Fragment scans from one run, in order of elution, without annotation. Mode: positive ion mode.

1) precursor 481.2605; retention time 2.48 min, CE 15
481.2604[1.000]

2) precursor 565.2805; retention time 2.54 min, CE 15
565.2809[1.000]

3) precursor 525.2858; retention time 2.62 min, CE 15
525.2860[1.000]

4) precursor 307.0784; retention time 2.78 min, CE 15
118.0676[0.228];
123.0815[0.215];
133.9825[0.313];
136.9304[0.262];
151.9944[0.208];
161.0578[0.282];
166.0845[0.215];
189.0418[0.204];
198.9703[0.222];
204.9651[0.416];
206.8245[0.215];
209.8746[1.000];
211.1092[0.242];
213.0432[0.470];
227.8840[0.745];
250.8984[0.431];
283.7000[0.255];
287.9213[0.262]

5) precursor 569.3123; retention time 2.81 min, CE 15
569.3125[1.000]

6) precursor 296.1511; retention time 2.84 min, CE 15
104.9997[0.475];
117.0703[0.475];
132.9019[0.610];
143.0851[0.661];
152.9643[0.475];
153.0725[0.491];
156.9832[0.576];
167.0324[0.526];
167.0371[0.542];
167.9174[0.507];
179.9883[0.610];
182.9568[0.644];
186.0663[0.831];
191.0516[0.475];
195.0318[0.475];
234.0505[0.542];
239.9527[1.000];
254.0833[0.559]

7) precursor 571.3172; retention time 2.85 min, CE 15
116.0702[0.363];
147.0304[0.448];
155.0473[0.448];
182.0517[0.436];
183.0416[0.472];
213.0429[1.000];
223.1231[0.605];
226.9688[0.411];
232.9803[0.411];
241.1297[0.520];
247.1218[0.387];
310.0724[0.448];
313.0418[0.411];
399.1394[0.460];
405.1606[0.436];
476.2897[0.399];
561.2563[0.411];
571.3170[0.545]

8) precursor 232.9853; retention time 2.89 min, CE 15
105.8504[0.647];
113.8989[0.544];
118.0151[0.427];
132.0197[0.456];
133.9829[0.397];
137.0966[0.588];
147.9875[0.765];
150.9145[0.779];
153.9074[0.441];
159.0509[0.721];
174.0556[0.706];
178.9129[0.750];
191.0339[1.000];
204.1114[0.500];
210.0697[0.706];
214.2222[0.661];
218.0314[0.456];
221.0594[0.485]

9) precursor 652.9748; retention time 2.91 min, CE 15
232.9858[1.000]

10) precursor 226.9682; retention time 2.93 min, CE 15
115.0573[0.198];
120.0799[0.193];
121.1029[0.361];
124.0081[0.198];
127.0566[0.147];
128.0623[0.152];
132.0060[0.218];
147.9836[1.000];
150.9143[0.163];
153.0223[0.193];
165.0381[0.132];
165.9969[0.122];
166.0845[0.193];
167.0871[0.224];
183.0519[0.137];
186.9316[0.300];
192.9975[0.112];
209.1156[0.112]

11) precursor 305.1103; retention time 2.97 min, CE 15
147.0092[0.116];
147.0924[0.120];
147.9842[0.884];
151.0443[0.116];
163.0052[1.000];
163.0117[0.141];
175.0653[0.141];
177.9991[0.232];
178.9475[0.112];
179.0387[0.210];
180.0680[0.475];
181.0746[0.228];
186.9487[0.141];
209.8732[0.138];
220.0739[0.214];
226.9683[0.576];
291.1276[0.127];
305.1130[0.228]

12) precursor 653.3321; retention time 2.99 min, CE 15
216.0065[0.036];
230.0768[0.035];
232.9885[0.037];
247.0893[0.037];
255.1664[0.046];
269.1362[0.037];
304.0358[0.047];
316.0031[0.035];
355.1566[0.043];
425.0028[0.039];
436.1609[0.039];
468.4835[0.060];
472.0817[0.035];
478.0594[0.046];
478.4650[0.041];
485.7252[0.050];
560.5844[0.046];
653.3332[1.000]

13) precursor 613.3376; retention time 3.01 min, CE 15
613.3378[1.000]

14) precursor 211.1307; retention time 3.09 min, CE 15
103.1202[0.377];
108.1338[0.753];
122.9274[0.390];
131.0889[0.428];
141.0380[0.312];
145.9043[0.428];
152.9661[0.390];
161.8345[0.338];
161.8884[0.506];
167.9151[0.312];
168.0873[0.299];
175.8077[0.416];
181.0632[0.325];
187.1560[0.338];
197.9120[1.000];
200.8581[0.299];
201.9721[0.336];
204.9870[0.624]

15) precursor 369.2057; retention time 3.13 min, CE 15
117.0883[0.178];
119.1239[0.176];
131.0464[0.221];
140.9151[0.239];
166.0073[0.203];
174.8744[0.203];
189.0546[1.000];
194.9708[0.214];
195.9944[0.172];
205.0308[0.178];
212.0729[0.337];
233.0235[0.294];
234.0320[0.172];
247.1310[0.203];
256.0267[0.166];
266.1783[0.178];
290.9377[0.172];
311.1035[0.203]

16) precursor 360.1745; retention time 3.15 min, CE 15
112.9771[0.059];
119.0855[0.065];
130.0725[0.039];
138.0863[0.039];
159.1038[0.061];
201.1218[0.045];
201.1641[0.042];
214.0655[0.035];
225.0822[0.060];
227.8150[0.039];
235.0468[0.056];
273.1494[0.063];
283.1482[0.036];
287.0515[0.042];
301.7921[0.048];
311.1391[0.070];
358.1318[0.054];
360.1732[1.000]

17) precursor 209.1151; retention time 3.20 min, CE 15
109.0649[0.627];
115.0553[0.274];
116.9300[0.824];
117.0719[0.510];
120.9534[0.365];
132.9050[0.706];
134.0102[0.294];
145.1002[0.686];
147.0828[0.902];
149.9064[1.000];
150.9094[0.875];
150.9141[0.537];
155.0864[0.333];
168.9156[0.510];
168.9260[0.745];
181.1004[0.451];
190.9342[0.549]

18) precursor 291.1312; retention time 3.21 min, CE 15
106.0729[0.214];
107.0849[0.291];
124.9958[0.314];
130.9816[0.299];
131.0877[0.337];
137.0594[0.352];
149.9814[0.214];
151.0486[0.329];
154.0490[0.391];
158.1074[0.245];
187.9042[0.222];
189.0612[0.406];
190.0104[0.260];
209.0305[0.314];
234.9891[0.437];
272.8297[0.360];
273.1231[0.276];
291.1292[1.000]

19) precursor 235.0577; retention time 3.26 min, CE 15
107.0503[0.325];
107.0746[0.657];
132.9025[0.641];
132.9063[0.348];
133.9053[0.289];
133.9141[0.585];
136.8940[0.264];
150.9142[0.393];
151.9173[0.394];
151.9215[1.000];
152.9044[0.478];
156.8906[0.302];
167.9176[0.357];
177.9036[0.363];
183.1176[0.302];
188.8613[0.347];
195.0442[0.347];
200.9603[0.272]

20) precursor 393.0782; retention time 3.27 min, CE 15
107.0379[0.662];
112.0222[0.600];
135.0800[0.631];
149.0219[0.692];
160.9921[0.615];
161.0283[0.415];
168.0562[0.554];
176.1100[0.539];
189.9740[0.800];
219.1055[1.000];
221.0837[0.477];
221.1158[0.692];
222.0177[0.477];
234.0387[0.477];
268.9883[0.723];
279.1020[0.539];
289.1511[0.431];
316.1551[0.954]

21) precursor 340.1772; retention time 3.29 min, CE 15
129.0699[0.128];
131.8811[0.148];
133.9824[0.122];
146.9879[0.122];
149.0994[0.122];
154.0773[0.141];
159.9346[0.151];
163.9885[0.118];
164.0163[0.145];
188.0151[0.122];
219.0344[0.151];
220.8332[0.237];
241.0124[0.118];
264.0661[0.141];
264.8602[0.135];
268.8646[0.138];
278.1388[0.161];
340.1788[1.000]

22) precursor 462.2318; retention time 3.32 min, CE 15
119.0178[0.356];
144.0117[0.433];
148.9954[0.322];
158.9384[0.389];
181.0593[0.378];
218.1122[0.322];
227.0964[0.322];
251.0927[0.478];
270.1688[0.356];
287.0922[0.378];
287.1225[0.631];
288.1343[0.422];
305.1526[0.378];
310.0744[0.378];
330.8511[0.322];
345.9588[0.333];
366.1098[0.445];
462.2372[1.000]

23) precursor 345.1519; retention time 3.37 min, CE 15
121.1008[0.227];
139.1145[0.084];
144.1004[0.064];
149.0994[0.047];
152.0698[0.038];
159.9971[0.039];
176.0834[0.036];
179.1296[0.049];
180.0980[0.059];
182.0846[0.043];
185.1174[0.062];
188.0393[0.046];
189.1104[0.063];
198.0263[0.053];
206.1035[0.041];
213.2544[0.038];
313.0174[0.044];
345.1513[1.000]

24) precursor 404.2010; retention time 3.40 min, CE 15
114.9503[0.492];
123.1162[0.524];
156.8953[0.365];
160.9927[0.698];
171.0582[0.365];
185.0310[0.762];
187.0745[0.619];
199.1468[0.365];
212.1567[0.492];
221.0480[0.540];
223.0828[0.651];
224.8677[1.000];
231.0975[0.571];
238.0253[0.730];
238.8581[0.810];
244.9220[0.381];
280.2542[0.428];
333.0038[0.698]

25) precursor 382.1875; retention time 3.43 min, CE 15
104.0500[0.096];
111.9205[0.111];
136.9281[0.104];
191.0954[0.109];
195.9751[0.098];
196.8976[0.127];
199.0228[0.117];
205.0809[0.092];
207.0987[0.380];
209.1098[0.185];
209.1161[0.132];
212.2134[0.129];
226.0276[0.109];
291.0699[0.109];
303.1565[0.104];
331.0951[0.161];
351.9420[0.148];
382.1885[1.000]

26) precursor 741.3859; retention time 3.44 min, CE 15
741.3442[0.005];
741.3857[1.000]

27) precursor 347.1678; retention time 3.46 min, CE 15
105.0691[0.900];
145.1024[0.540];
147.9995[0.700];
168.0819[0.600];
191.9162[0.560];
191.9904[0.680];
197.1002[0.640];
203.0359[0.620];
204.8353[0.815];
206.0880[1.000];
222.0010[0.960];
222.1658[0.880];
224.1266[0.600];
236.9889[0.600];
258.8963[0.560];
263.1404[0.600];
265.1237[0.620];
347.1651[0.820]

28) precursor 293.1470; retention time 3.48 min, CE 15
107.9645[0.245];
120.9727[0.280];
134.9888[0.189];
145.9809[0.344];
151.0469[0.307];
159.1192[0.189];
161.9772[1.000];
162.0157[0.289];
162.9860[0.437];
163.9919[0.361];
179.9852[0.206];
187.9913[0.182];
190.0087[0.224];
193.0546[0.293];
193.8680[0.297];
194.9077[0.210];
206.0011[0.332];
293.1457[0.932]

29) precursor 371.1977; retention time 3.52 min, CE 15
111.9731[0.739];
114.0563[0.826];
119.1017[1.000];
124.0460[0.652];
151.0824[0.696];
199.0078[0.738];
204.9575[0.587];
217.0086[0.587];
227.0638[0.783];
237.1554[0.652];
239.8515[0.935];
256.1047[0.826];
259.9259[0.761];
261.9821[0.783];
271.8511[1.000];
291.0014[0.739];
292.2354[0.739];
296.1050[0.739]

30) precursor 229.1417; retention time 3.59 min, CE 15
117.0576[0.034];
118.0655[0.053];
125.0152[0.046];
139.0540[0.030];
166.0653[0.109];
167.0728[1.000];
168.0765[0.130];
180.0805[0.097];
193.0884[0.037];
194.0961[0.083];
195.1016[0.020];
201.0338[0.094];
202.0404[0.059];
203.0300[0.022]

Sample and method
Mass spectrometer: Waters SYNAPT G2-S
